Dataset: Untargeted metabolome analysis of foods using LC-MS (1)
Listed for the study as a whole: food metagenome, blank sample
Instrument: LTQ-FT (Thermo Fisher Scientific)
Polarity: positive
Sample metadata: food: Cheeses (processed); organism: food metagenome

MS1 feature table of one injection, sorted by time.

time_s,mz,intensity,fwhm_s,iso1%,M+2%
2896,898.072,3.7e5,8,-,-
2898,1053.478,7.2e5,19,-,-
2898,552.376,6.7e5,16,36,-
2898,1187.755,4.4e5,16,-,-
2898,1172.927,3.7e5,13,-,-
2898,518.088,3.0e5,59,-,-
2899,1156.220,9.7e5,17,-,-
2899,1053.567,5.1e5,39,-,-
2899,964.055,4.8e5,11,-,-
2899,891.402,4.1e5,13,-,-
2901,843.093,1.2e6,123,-,-
2901,1157.623,1.0e6,11,-,-
2901,1207.289,8.0e5,14,-,-
2901,1207.166,7.6e5,12,-,-
2901,677.018,7.1e5,121,-,-
2901,826.367,6.6e5,8,111,-
2901,1207.540,6.4e5,11,-,-
2901,1446.897,6.3e5,9,-,-
2901,1073.146,5.6e5,9,-,-
2901,1073.586,5.1e5,14,-,-
2901,1379.467,4.3e5,14,-,-
2901,1050.110,3.9e5,13,-,-
2901,840.140,3.4e5,45,-,-
2901,450.503,3.2e5,40,-,-
2901,1217.652,3.1e5,20,-,-
2901,564.273,2.4e5,15,-,-
2902,963.768,1.2e6,15,75,-
2902,1360.790,1.1e6,14,-,-
2902,826.658,9.8e5,18,-,-
2902,517.716,9.3e5,120,-,-
2902,747.086,8.4e5,120,-,-
2902,789.169,7.9e5,9,-,-
2902,964.850,7.5e5,8,-,-
2902,1073.365,6.9e5,11,-,-
2902,1066.572,6.7e5,15,-,-
2902,965.519,6.2e5,29,-,-
2902,964.220,5.6e5,11,-,-
2902,1066.324,5.2e5,9,-,-
2902,394.591,5.1e5,11,-,-
2902,839.161,4.9e5,115,-,-
